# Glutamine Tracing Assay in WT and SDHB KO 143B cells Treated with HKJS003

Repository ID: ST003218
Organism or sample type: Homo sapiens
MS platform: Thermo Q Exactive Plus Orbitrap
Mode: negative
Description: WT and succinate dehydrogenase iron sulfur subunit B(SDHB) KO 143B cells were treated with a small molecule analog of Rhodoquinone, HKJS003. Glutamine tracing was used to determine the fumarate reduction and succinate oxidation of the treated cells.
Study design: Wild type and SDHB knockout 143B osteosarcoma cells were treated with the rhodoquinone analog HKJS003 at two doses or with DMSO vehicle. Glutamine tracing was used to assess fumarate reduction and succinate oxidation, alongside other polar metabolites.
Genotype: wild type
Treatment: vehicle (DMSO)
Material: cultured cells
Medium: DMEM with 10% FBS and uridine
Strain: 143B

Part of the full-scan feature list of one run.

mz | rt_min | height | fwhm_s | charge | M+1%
192.038 | 2.21 | 1.3e5 | 7 | - | -
169.123 | 2.21 | 9.7e4 | 29 | - | -
186.157 | 2.21 | 6.5e4 | 12 | - | -
480.310 | 2.22 | 1.5e5 | 11 | 1 | 33
270.026 | 2.22 | 9.0e4 | 7 | - | -
617.475 | 2.22 | 7.8e4 | 17 | - | -
165.040 | 2.24 | 2.4e5 | 27 | - | -
478.294 | 2.24 | 1.5e5 | 10 | 1 | 30
129.018 | 2.24 | 7.5e4 | 13 | - | -
150.001 | 2.24 | 6.4e4 | 17 | - | -
437.268 | 2.24 | 9.7e4 | 10 | 1 | 18
452.279 | 2.24 | 8.2e4 | 9 | 1 | 25
436.284 | 2.24 | 7.9e4 | 10 | - | -
571.290 | 2.24 | 6.3e4 | 10 | 1 | 41
117.033 | 2.26 | 3.6e5 | 9 | - | -
74.006 | 2.26 | 3.5e5 | 6 | - | -
396.087 | 2.26 | 3.4e5 | 8 | 1 | 24
171.059 | 2.26 | 2.0e5 | 9 | - | -
193.048 | 2.26 | 1.6e5 | 9 | - | -
433.017 | 2.26 | 1.4e5 | 7 | 1 | 32
158.060 | 2.26 | 1.3e5 | 7 | - | -
155.070 | 2.26 | 8.9e4 | 61 | - | -
183.138 | 2.26 | 7.9e4 | 19 | - | -
106.044 | 2.26 | 7.3e4 | 6 | - | -
170.996 | 2.26 | 7.0e4 | 9 | - | -
689.172 | 2.26 | 6.7e4 | 6 | - | -
114.037 | 2.26 | 5.9e4 | 7 | - | -
582.342 | 2.27 | 4.3e5 | 10 | 1 | 33
584.358 | 2.27 | 2.7e5 | 9 | 1 | 29
568.363 | 2.27 | 1.1e5 | 13 | 1 | 34
417.074 | 2.27 | 1.1e5 | 8 | - | -
566.347 | 2.27 | 1.0e5 | 10 | 1 | 35
435.252 | 2.29 | 1.5e5 | 10 | 1 | 26
355.074 | 2.29 | 1.3e5 | 8 | 1 | 18
570.379 | 2.29 | 1.0e5 | 10 | 1 | 34
277.018 | 2.29 | 1.7e5 | 7 | 1 | 11
540.332 | 2.29 | 1.5e5 | 10 | 1 | 35
494.326 | 2.29 | 5.9e4 | 12 | - | -
289.088 | 2.31 | 1.2e5 | 13 | - | -
418.069 | 2.31 | 1.1e5 | 10 | 1 | 26
173.118 | 2.31 | 1.0e5 | 72 | - | -
554.311 | 2.31 | 9.0e4 | 10 | 1 | 33
115.029 | 2.31 | 7.7e4 | 13 | - | -
119.043 | 2.31 | 7.2e4 | 6 | - | -
220.101 | 2.31 | 6.2e4 | 13 | - | -
409.236 | 2.31 | 1.8e5 | 10 | 1 | 23
187.006 | 2.33 | 3.0e5 | 10 | - | -
140.071 | 2.33 | 6.5e4 | 13 | - | -
542.347 | 2.34 | 2.4e5 | 9 | 1 | 29
351.034 | 2.34 | 8.1e4 | 9 | - | -
395.257 | 2.34 | 7.0e4 | 10 | - | -
526.352 | 2.34 | 5.7e4 | 10 | - | -
307.113 | 2.36 | 2.2e5 | 7 | 1 | 14
242.176 | 2.38 | 2.8e5 | 6 | 1 | 8
94.040 | 2.38 | 6.8e4 | 10 | - | -
341.281 | 2.41 | 8.3e4 | 7 | 1 | 18
514.285 | 2.43 | 5.6e4 | 10 | - | -
207.012 | 2.45 | 3.3e5 | 9 | - | -
73.016 | 2.45 | 9.8e4 | 6 | - | -
164.115 | 2.45 | 7.1e4 | 28 | - | -
130.050 | 2.45 | 7.1e4 | 7 | - | -
255.114 | 2.46 | 1.9e5 | 6 | - | -
145.086 | 2.48 | 8.6e4 | 52 | - | -
178.073 | 2.48 | 7.7e4 | 20 | - | -
140.034 | 2.48 | 6.4e4 | 10 | - | -
101.034 | 2.48 | 6.0e4 | 12 | - | -
171.031 | 2.48 | 5.8e4 | 7 | - | -
107.037 | 2.50 | 2.1e5 | 20 | - | -
149.082 | 2.50 | 8.7e4 | 15 | - | -
239.068 | 2.50 | 7.2e4 | 4 | - | -
152.082 | 2.50 | 7.1e4 | 7 | - | -
168.077 | 2.50 | 6.4e4 | 7 | - | -
182.056 | 2.50 | 5.8e4 | 10 | - | -
165.066 | 2.50 | 5.7e4 | 13 | - | -
309.102 | 2.51 | 8.5e4 | 4 | - | -
203.105 | 2.53 | 1.8e5 | 6 | - | -
213.963 | 2.53 | 1.8e5 | 10 | - | -
159.102 | 2.53 | 7.6e4 | 51 | - | -
180.033 | 2.55 | 1.1e5 | 12 | - | -
117.019 | 2.58 | 2.1e5 | 6 | - | -
99.008 | 2.58 | 6.8e4 | 26 | - | -
178.902 | 2.58 | 6.7e4 | 12 | - | -
206.163 | 2.58 | 6.1e4 | 7 | - | -
150.001 | 2.58 | 6.1e4 | 14 | - | -
94.992 | 2.60 | 7.1e4 | 9 | - | -
99.925 | 2.60 | 6.6e4 | 25 | - | -
132.029 | 2.60 | 6.5e4 | 6 | - | -
111.008 | 2.60 | 6.0e4 | 13 | - | -
201.089 | 2.62 | 1.0e5 | 19 | - | -
121.003 | 2.62 | 9.0e4 | 12 | - | -
117.928 | 2.62 | 8.3e4 | 127 | - | -
194.905 | 2.67 | 2.0e5 | 136 | - | -
133.065 | 2.67 | 9.4e4 | 125 | - | -
199.098 | 2.67 | 8.2e4 | 51 | - | -
192.066 | 2.70 | 3.7e5 | 32 | - | -
117.020 | 2.70 | 3.2e5 | 7 | - | -
109.003 | 2.70 | 2.0e5 | 7 | - | -
84.019 | 2.70 | 2.0e5 | 10 | - | -
180.077 | 2.70 | 1.3e5 | 25 | - | -
124.014 | 2.70 | 1.1e5 | 17 | - | -
